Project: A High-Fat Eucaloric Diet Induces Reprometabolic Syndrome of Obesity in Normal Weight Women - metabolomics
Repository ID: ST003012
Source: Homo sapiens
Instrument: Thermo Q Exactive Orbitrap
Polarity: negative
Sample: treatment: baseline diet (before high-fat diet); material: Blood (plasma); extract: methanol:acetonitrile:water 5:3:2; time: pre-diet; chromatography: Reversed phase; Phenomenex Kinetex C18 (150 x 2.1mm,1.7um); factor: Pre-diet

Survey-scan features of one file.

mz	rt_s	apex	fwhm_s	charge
311.169	115	5.0e6	2	1
165.040	115	1.4e6	2	1
239.068	115	1.0e6	4	-
225.062	115	5.2e5	2	-
134.893	115	8.8e5	9	-
144.044	116	1.1e7	2	1
325.185	116	5.8e6	2	1
540.331	116	3.5e6	7	1
155.001	116	1.6e6	26	-
293.180	116	1.0e6	2	1
556.326	117	4.5e5	5	1
207.105	118	5.8e6	6	1
161.099	118	5.1e6	5	1
554.347	118	4.0e6	7	1
834.530	118	1.5e6	5	1
165.091	118	9.1e5	5	1
582.378	118	6.8e5	14	1
568.363	118	6.0e5	14	1
297.120	118	4.6e5	5	-
221.121	118	2.3e7	6	1
339.200	118	2.7e6	2	1
237.098	118	7.7e5	5	1
283.104	118	7.6e5	5	1
476.279	118	7.2e5	3	1
222.121	118	5.9e5	7	-
158.060	118	3.1e6	3	1
578.347	120	2.1e6	7	1
564.331	120	1.8e6	7	1
826.562	120	1.2e6	24	1
478.295	122	5.0e5	6	1
443.142	123	1.5e6	14	-
143.107	124	2.2e6	5	1
239.060	125	8.9e6	2	1
223.028	125	1.7e6	2	-
240.058	125	1.2e6	2	1
357.123	125	5.7e5	7	-
405.268	125	6.2e5	9	1
160.956	126	6.2e5	3	-
429.181	126	2.2e6	10	-
193.123	128	1.2e6	3	1
443.196	128	1.0e6	10	1
430.182	128	5.6e5	9	-
222.077	128	5.4e5	3	1
419.284	128	5.0e5	9	-
431.185	128	1.9e6	2	1
445.200	128	1.8e6	2	1
227.165	128	8.4e5	3	1
83.024	129	4.6e6	22	-
365.165	130	6.3e6	10	1
169.123	130	2.8e6	3	1
840.577	130	1.7e6	24	-
383.175	130	1.5e6	10	1
446.171	130	6.7e5	12	-
473.219	130	6.5e5	4	1
194.082	130	6.0e5	2	1
157.122	130	1.0e7	3	1
411.170	131	1.9e6	15	1
503.163	131	7.2e5	8	1
489.147	131	6.3e5	10	-
313.079	132	3.4e6	2	-
841.580	132	8.9e5	24	-
314.078	132	6.6e5	2	-
866.593	132	4.5e5	19	-
315.075	132	4.4e5	2	-
351.203	133	8.4e6	16	-
195.138	133	1.7e6	2	1
353.199	133	5.3e5	15	-
311.223	133	6.8e5	4	1
106.040	134	1.9e7	2	-
183.138	134	2.9e6	2	1
352.206	134	1.7e6	16	-
366.222	135	1.2e6	14	-
391.288	135	7.1e5	5	1
171.138	135	9.6e6	2	1
305.198	135	3.1e6	14	1
403.289	137	6.0e5	16	-
269.213	137	5.3e5	3	1
106.040	137	3.7e7	3	-
83.024	137	7.8e6	14	-
97.039	137	1.2e6	57	-
122.035	137	9.9e5	11	-
105.044	137	8.3e5	3	-
365.219	138	5.7e6	14	-
425.186	138	1.2e6	18	1
197.154	138	1.9e6	3	1
165.040	139	3.2e6	2	1
185.154	140	1.1e6	4	1
223.170	141	2.0e6	2	1
205.159	142	1.4e6	2	1
211.170	143	1.4e6	2	1
408.268	144	5.3e5	25	-
249.186	145	4.6e5	2	-
199.170	145	1.0e7	2	1
106.040	145	2.8e7	3	-
297.244	146	5.2e5	4	1
134.893	147	4.8e5	13	-
132.056	147	4.1e6	8	-
225.186	147	3.2e6	3	1
124.050	147	2.7e6	37	1
159.067	147	2.2e6	7	-
118.040	147	2.2e6	12	-
150.066	147	1.2e6	16	-
148.051	147	1.2e6	14	-
144.056	147	1.2e6	6	-
146.071	147	1.0e6	8	1
177.077	147	6.9e5	8	-
121.039	147	4.4e5	4	-
467.287	148	1.2e7	27	1
453.271	148	7.3e6	26	1
407.266	148	2.0e6	27	-
470.261	148	1.2e6	18	-
443.243	148	1.0e6	27	1
239.060	148	9.1e5	2	-
135.066	149	8.6e5	7	-
105.044	149	8.2e5	7	-
83.024	149	7.9e6	2	-
91.029	149	2.4e6	9	1
123.055	149	1.3e6	44	1
173.082	149	1.2e6	36	-
161.082	149	1.2e6	8	-
134.071	149	9.6e5	8	-
138.066	149	9.6e5	9	-
174.078	149	8.3e5	6	-
108.055	149	7.2e5	7	-
301.218	149	6.2e5	2	1
158.071	149	4.6e5	4	-
100.998	149	5.5e5	2	-
251.202	150	4.9e5	3	1
695.313	151	2.7e6	2	1
681.297	151	1.4e6	2	1
213.186	151	7.8e5	2	1
277.217	152	1.1e7	2	1
106.040	153	5.6e7	3	-
327.233	153	4.5e6	2	1
90.008	153	8.3e5	1	-
100.998	153	5.5e5	1	-
83.024	156	8.9e6	7	-
80.024	156	4.7e5	3	-
145.051	156	4.7e6	13	-
109.039	156	3.3e6	42	-
122.035	156	1.3e6	16	-
82.028	156	9.9e5	45	-
525.202	157	4.4e5	24	-
116.927	157	1.8e7	11	-
83.024	157	8.2e6	2	-
303.233	158	9.7e6	2	1
557.497	158	8.9e5	2	1
227.201	158	1.6e7	2	1
329.249	159	1.4e6	2	1
253.217	160	2.3e7	2	1
583.513	160	1.1e6	2	1
299.223	160	5.0e5	2	-
361.237	163	5.7e5	2	1
279.233	163	1.2e8	2	1
116.927	163	3.5e7	5	-
609.529	163	5.0e6	2	1
117.927	163	4.1e6	7	-
325.239	163	2.1e6	2	1
559.474	163	1.3e6	2	1
100.998	163	1.2e6	2	-
687.507	163	1.2e6	2	1
375.221	163	1.1e6	2	1
90.008	163	9.8e5	2	-
365.265	163	9.0e5	18	-
347.221	163	8.4e5	3	1
329.249	163	8.3e5	2	1
108.019	163	7.8e5	2	-
106.043	163	5.1e5	2	-
115.014	163	4.8e5	2	-
445.333	163	6.4e5	5	1
114.933	165	2.2e6	6	-
118.926	165	1.3e6	6	-
116.927	166	4.4e7	3	-
100.998	166	1.0e6	1	-
106.040	166	6.0e7	3	-
118.040	166	2.8e6	17	-
96.055	166	7.3e5	11	-
189.077	166	6.5e5	38	-
305.249	167	2.1e6	2	1
241.217	167	4.7e6	2	1
114.933	167	3.0e6	6	-
571.513	167	5.2e5	2	1
520.394	167	5.0e5	51	-
375.294	167	2.6e7	28	1
200.094	168	1.2e6	12	1
212.094	168	8.7e5	11	-
188.093	168	8.6e5	20	-
210.078	168	8.4e5	9	-
185.083	168	7.7e5	11	-
227.105	168	7.1e5	11	-
239.105	168	6.7e5	9	-
183.067	168	6.5e5	20	-
162.078	168	6.4e5	17	-
162.066	168	6.2e5	20	-
201.089	168	6.2e5	12	-
156.056	168	6.0e5	7	-
742.540	168	5.5e5	21	-
266.116	168	5.4e5	9	-
216.089	168	4.4e5	18	-
116.927	169	5.9e7	1	1
83.024	169	1.4e7	2	-
267.233	169	1.5e6	2	1
110.035	169	1.5e6	62	-
148.051	169	1.4e6	73	-
165.077	169	6.0e5	75	-
100.998	169	9.5e5	2	-
82.040	169	8.1e5	69	-
115.014	169	4.4e5	2	-
377.291	170	7.1e5	19	-
391.316	170	1.3e6	28	-
331.265	171	1.1e6	2	1
389.310	172	4.8e7	28	1
533.407	172	1.8e6	18	1
766.540	172	1.5e6	24	1
100.998	172	1.4e6	2	-
519.391	172	1.4e6	28	-
774.545	172	1.3e6	15	-
377.300	172	7.2e5	19	-
750.545	172	6.9e5	30	-
776.560	172	6.0e5	27	-
611.384	172	5.2e5	14	-
597.369	172	4.5e5	14	1
611.330	172	4.5e5	12	1
116.927	172	6.3e7	4	-
117.927	172	7.2e6	10	-
537.416	172	1.0e6	3	1
775.549	173	5.6e5	24	-
726.545	173	4.7e5	15	-
533.352	173	6.8e5	16	-
83.024	174	1.1e7	2	-
467.374	174	7.3e5	4	1
155.001	174	5.0e5	15	-
106.040	175	6.9e7	8	-
120.055	175	3.1e6	61	-
163.062	175	2.1e6	61	1
122.035	175	1.7e6	18	-
136.050	175	1.6e6	76	-
311.169	175	1.2e6	45	-
90.008	175	9.7e5	2	-
205.073	175	9.3e5	61	-
119.035	175	5.0e5	4	-
190.073	175	5.0e5	61	-
142.040	175	4.7e5	12	-
121.028	175	8.5e5	6	-
114.933	176	3.6e6	5	-
99.924	176	5.2e5	14	-
297.153	176	4.6e5	43	-
116.927	176	7.2e7	8	1
117.927	176	8.5e6	7	-
325.185	176	1.2e6	39	-
339.200	177	6.0e5	39	-
533.455	177	5.7e5	2	-
337.237	177	4.7e5	3	-
255.233	178	1.5e8	2	1
585.529	178	9.5e6	3	1
301.239	178	4.0e6	2	1
511.473	178	3.0e6	2	1
351.221	178	2.2e6	3	1
118.926	178	2.0e6	1	-
539.432	178	5.7e5	6	1
65.060	178	4.4e5	2	-
106.040	178	6.4e7	2	-
83.024	178	1.3e7	4	-
537.489	179	1.9e6	2	1
281.249	180	1.5e8	3	1
611.544	180	8.9e6	3	1
327.254	180	4.3e6	2	1
563.505	180	3.6e6	2	1
377.237	180	2.1e6	3	1
585.488	180	4.7e5	2	1
70.312	180	4.5e5	2	-
100.998	180	2.6e6	1	-
90.008	180	2.1e6	1	-
175.062	181	8.5e5	68	-
121.028	182	7.7e5	4	-
307.265	183	1.5e6	2	1
121.028	185	7.7e5	2	-
116.927	186	7.4e7	8	-
117.927	186	8.9e6	10	-
114.933	186	3.8e6	27	-
92.024	186	3.0e6	11	-
106.040	187	6.4e7	9	-
83.024	187	1.1e7	4	-
107.035	187	7.5e6	12	-
269.249	187	1.9e6	3	1
122.035	187	1.6e6	5	-
121.028	187	8.1e5	2	-
116.927	190	5.9e7	2	-
83.024	190	9.9e6	1	-
269.249	191	2.7e6	2	1
121.028	191	7.7e5	14	-
106.040	193	7.3e7	6	-
83.024	193	1.5e7	4	-
119.035	195	4.5e5	8	-
83.024	196	1.1e7	3	-
83.024	199	1.3e7	3	-
83.024	201	1.4e7	5	-
191.057	201	4.6e5	61	-
83.024	202	9.8e6	1	-
121.051	202	2.7e6	60	-
187.062	202	4.3e5	59	-
106.040	202	7.6e7	7	-
99.019	202	1.7e6	48	-
69.008	202	8.2e5	46	-
115.014	202	7.8e5	9	-
108.038	202	4.9e5	37	-
593.479	203	5.0e5	5	1
100.998	205	1.9e6	6	-
283.264	207	3.6e7	3	1
329.270	207	1.4e6	3	1
613.560	207	7.1e5	3	1
379.253	207	6.3e5	3	1
567.536	207	5.6e5	2	1
83.024	209	1.3e7	5	-
309.280	209	6.2e5	3	1
106.040	209	8.4e7	9	1
133.051	209	4.9e6	61	-
109.039	209	2.5e6	50	-
147.067	209	2.4e6	38	-
91.029	209	2.1e6	47	1
107.024	209	9.9e5	46	-
104.024	209	9.5e5	35	-
160.062	209	6.5e5	38	-
80.024	209	5.5e5	35	-
202.073	209	5.3e5	38	-
83.024	213	1.3e7	3	-
106.040	214	8.7e7	13	-
92.024	214	3.8e6	33	-
134.035	214	1.8e6	46	-
65.013	214	1.2e6	55	-
95.024	214	6.9e5	62	-
111.019	215	4.4e5	48	-
90.008	217	2.3e6	12	1
108.019	217	1.3e6	34	-
66.008	217	7.2e5	23	-
119.035	218	5.1e5	27	-
116.927	218	6.0e7	23	-
117.927	218	6.8e6	22	-
171.067	218	2.1e6	38	-
198.078	218	1.4e6	38	-
134.059	218	7.4e5	37	-
83.024	218	9.6e6	2	-
147.030	220	1.1e6	11	1
116.024	220	1.6e6	33	1
143.035	220	7.1e5	31	-
159.030	220	5.2e5	17	-
116.927	220	6.8e7	3	-
107.035	220	1.1e7	13	-
145.051	220	9.3e6	37	1
117.927	220	8.0e6	3	-
131.035	220	7.0e6	28	1
130.040	220	4.5e6	38	-
157.051	220	3.3e6	37	-
118.040	220	3.3e6	38	1
172.062	220	3.2e6	30	-
186.078	220	2.6e6	38	-
122.035	220	2.3e6	37	-
213.089	220	1.7e6	37	1
225.089	220	1.5e6	37	-
158.046	220	1.4e6	29	1
184.062	220	1.2e6	37	-
252.100	220	9.5e5	37	-
211.073	220	9.2e5	29	1
149.046	220	8.9e5	59	-
155.035	220	8.6e5	12	-
146.035	220	8.4e5	37	1
161.046	220	7.3e5	37	-
146.046	220	7.2e5	29	-
237.089	220	7.2e5	33	-
135.030	220	7.1e5	33	-
199.073	220	7.0e5	37	1
148.062	220	6.9e5	42	-
196.062	220	6.4e5	33	-
187.073	220	6.3e5	41	-
173.046	220	5.9e5	29	-
188.057	220	5.7e5	31	-
170.046	220	5.3e5	17	-
169.051	220	5.3e5	38	-
226.084	220	4.7e5	30	-
238.085	220	4.6e5	11	-
94.003	220	4.4e5	23	-
223.073	220	4.4e5	33	-
93.008	221	9.4e5	23	-
120.019	221	9.2e5	23	-
124.014	221	9.1e5	4	-
97.003	221	5.0e5	23	-
106.036	222	6.4e5	5	-
84.027	222	4.7e5	64	-
83.024	223	1.2e7	2	-
107.035	224	1.0e7	4	-
158.938	224	3.9e6	13	1
159.938	224	4.5e5	14	-
116.927	224	8.0e7	4	1
117.927	225	9.5e6	4	1
99.924	225	6.0e5	13	-
885.551	225	4.5e5	4	1
774.545	225	9.2e5	4	-
750.545	225	6.3e5	4	1
776.560	225	5.4e5	3	1
840.577	226	1.7e6	3	1
